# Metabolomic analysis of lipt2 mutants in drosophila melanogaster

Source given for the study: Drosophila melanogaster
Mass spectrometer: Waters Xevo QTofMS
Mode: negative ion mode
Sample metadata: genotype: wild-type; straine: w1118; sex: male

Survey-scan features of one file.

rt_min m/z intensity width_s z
15.19 284.170 1.5e1 4 -
15.20 201.860 2.5e1 10 -
15.20 660.443 2.2e1 7 -
15.20 74.943 9.7e0 5 -
15.21 579.361 3.7e1 5 -
15.21 460.338 3.6e1 8 -
15.21 560.483 3.5e1 3 -
15.21 403.279 2.9e1 6 -
15.21 61.987 1.7e1 5 -
15.21 537.357 1.2e1 6 -
15.21 826.405 7.5e0 8 -
15.22 155.866 3.4e1 10 -
15.22 770.370 2.8e1 6 -
15.22 335.235 2.5e1 5 -
15.22 315.198 2.2e1 3 -
15.22 265.161 1.6e1 5 -
15.22 825.414 1.4e1 6 -
15.24 892.553 2.3e1 4 -
15.24 154.870 1.1e1 11 -
15.25 591.290 3.4e1 8 -
15.25 737.454 3.2e1 10 -
15.25 903.576 1.8e1 10 -
15.26 891.583 3.5e1 7 -
15.26 595.418 3.5e1 6 -
15.26 640.515 3.5e1 4 -
15.26 394.268 2.4e1 6 -
15.26 767.566 2.1e1 4 -
15.26 393.287 1.6e1 8 -
15.26 661.442 1.6e1 6 -
15.27 133.014 2.5e1 21 -
15.27 736.474 2.4e1 6 -
15.27 234.005 2.3e1 10 -
15.27 452.279 1.7e1 5 -
15.27 110.978 1.6e1 13 -
15.28 849.533 3.1e1 6 -
15.28 61.990 2.8e1 11 -
15.28 682.522 2.6e1 8 -
15.28 669.359 1.2e1 3 -
15.28 909.673 1.1e1 6 -
15.29 115.005 1.9e1 17 -
15.29 799.596 1.9e1 6 -
15.29 459.087 1.8e1 4 -
15.29 112.041 1.4e1 5 -
15.29 855.564 1.4e1 5 -
15.29 679.388 1.3e1 6 -
15.29 197.007 1.0e1 6 -
15.31 128.034 3.5e1 16 -
15.31 218.053 2.7e1 7 -
15.31 115.922 2.3e1 7 -
15.31 893.562 1.6e1 4 -
15.31 945.620 1.3e1 10 -
15.31 883.404 1.0e1 3 -
15.32 754.549 3.0e1 12 -
15.32 865.457 2.9e1 17 -
15.32 597.415 2.6e1 11 -
15.32 751.384 1.6e1 12 -
15.33 313.236 2.1e1 3 -
15.34 269.242 3.1e1 7 -
15.34 491.366 1.6e1 6 -
15.35 482.344 2.1e1 11 -
15.35 866.453 1.5e1 9 -
15.35 822.627 9.6e0 4 -
15.36 378.280 2.6e1 4 -
15.36 987.676 2.5e1 6 -
15.36 440.252 1.7e1 6 -
15.36 506.334 1.2e1 6 -
15.38 746.450 3.2e1 8 -
15.38 190.019 2.1e1 6 -
15.38 509.464 2.0e1 5 -
15.38 787.489 1.9e1 10 -
15.38 619.465 1.1e1 7 -
15.39 683.493 3.7e1 11 -
15.39 589.498 3.6e1 7 -
15.39 483.327 3.5e1 4 -
15.39 798.608 3.2e1 15 -
15.39 305.251 3.2e1 3 -
15.39 703.388 2.7e1 3 1
15.39 137.895 2.2e1 5 -
15.39 146.040 1.3e1 8 -
15.39 97.967 9.1e0 8 -
15.40 133.016 2.5e1 7 -
15.40 771.372 2.0e1 9 -
15.40 377.089 1.8e1 11 -
15.40 116.930 1.7e1 15 -
15.40 733.367 1.7e1 14 -
15.40 753.375 1.4e1 5 -
15.40 110.978 1.2e1 5 -
15.41 823.415 2.4e1 10 -
15.41 215.030 2.3e1 15 -
15.41 866.472 1.5e1 4 -
15.41 74.944 1.4e1 5 -
15.41 331.274 1.4e1 8 -
15.43 559.309 2.3e1 11 -
15.43 662.425 2.3e1 6 -
15.43 850.514 1.9e1 10 -
15.43 400.145 1.3e1 6 -
15.43 586.503 1.2e1 4 -
15.45 981.727 2.4e1 6 -
15.45 461.338 2.3e1 9 -
15.45 231.872 2.1e1 10 -
15.45 592.280 1.6e1 14 -
15.46 271.261 2.3e1 3 -
15.46 231.866 1.3e1 8 -
15.47 891.576 3.4e1 16 -
15.47 699.481 3.3e1 17 -
15.47 735.448 3.3e1 11 -
15.47 301.232 3.0e1 4 -
15.47 429.329 2.2e1 6 -
15.47 150.023 8.1e0 7 -
15.47 440.355 6.3e0 6 -
15.48 277.214 2.0e1 6 -
15.48 182.991 1.5e1 4 -
15.48 824.414 1.2e1 7 -
15.49 819.632 1.9e1 8 -
15.50 800.527 2.4e1 5 -
15.50 201.858 2.2e1 10 -
15.50 323.219 2.0e1 6 -
15.50 74.945 1.2e1 6 -
15.50 705.565 1.2e1 6 -
15.52 745.452 3.7e1 6 -
15.52 604.364 3.1e1 6 -
15.52 619.449 1.5e1 6 -
15.52 759.485 1.4e1 5 -
15.53 401.290 2.1e1 4 -
15.53 663.433 1.6e1 12 -
15.53 865.471 1.6e1 6 -
15.53 353.231 1.5e1 4 -
15.53 520.350 1.3e1 9 -
15.53 198.863 1.2e1 8 -
15.53 121.032 7.1e0 4 -
15.54 91.005 1.8e1 3 -
15.54 438.963 1.0e1 5 -
15.55 687.534 2.8e1 4 -
15.55 705.375 1.4e1 11 -
15.55 182.987 1.3e1 12 -
15.55 551.350 1.1e1 4 -
15.55 440.967 9.7e0 4 -
15.56 333.284 3.0e1 4 -
15.56 736.441 2.2e1 8 -
15.56 74.939 8.1e0 14 -
15.57 744.610 3.5e1 7 -
15.57 681.505 3.2e1 5 -
15.57 181.068 2.5e1 8 -
15.57 127.001 2.2e1 20 -
15.57 200.175 1.5e1 11 -
15.57 841.595 1.5e1 3 -
15.57 491.345 1.2e1 8 -
15.59 256.233 3.7e1 6 -
15.59 683.484 3.4e1 4 -
15.59 137.035 2.9e1 6 -
15.59 383.264 2.9e1 3 -
15.59 630.561 1.8e1 3 -
15.59 867.452 1.5e1 16 -
15.59 116.929 1.4e1 6 -
15.59 748.446 8.7e0 6 -
15.59 201.106 8.1e0 5 -
15.60 286.277 3.7e1 5 -
15.60 779.470 3.0e1 5 -
15.60 589.515 2.8e1 2 -
15.60 755.566 2.8e1 7 -
15.60 677.398 2.3e1 5 -
15.60 661.442 2.2e1 7 -
15.60 823.399 1.9e1 6 -
15.60 827.571 1.5e1 4 -
15.60 682.521 1.2e1 7 -
15.60 929.792 1.1e1 6 -
15.60 97.968 1.1e1 5 -
15.60 565.380 5.8e0 7 -
15.61 700.445 3.0e1 6 -
15.61 351.251 2.8e1 5 -
15.61 754.545 2.6e1 8 -
15.61 551.381 1.9e1 5 -
15.61 865.453 1.9e1 5 -
15.61 737.465 1.9e1 8 -
15.61 945.599 1.8e1 7 -
15.61 867.642 1.8e1 4 -
15.61 816.517 1.4e1 5 -
15.61 197.003 1.3e1 6 -
15.61 511.304 1.1e1 4 -
15.62 591.282 3.0e1 14 -
15.62 105.016 1.4e1 5 -
15.62 345.270 1.3e1 9 -
15.62 817.531 6.9e0 7 -
15.63 137.893 3.3e1 13 -
15.63 660.435 3.1e1 7 -
15.63 368.241 2.2e1 5 -
15.63 461.348 1.5e1 6 -
15.63 202.854 1.0e1 8 -
15.63 925.411 7.7e0 3 -
15.64 770.365 3.3e1 10 -
15.64 190.012 1.1e1 8 -
15.66 826.548 2.6e1 11 -
15.66 798.580 1.9e1 12 -
15.67 619.460 1.0e1 3 -
15.67 523.330 8.6e0 7 -
15.68 891.562 2.9e1 7 -
15.68 946.618 1.1e1 11 -
15.68 822.609 8.8e0 6 -
15.68 945.619 8.6e0 4 -
15.69 703.399 2.5e1 5 -
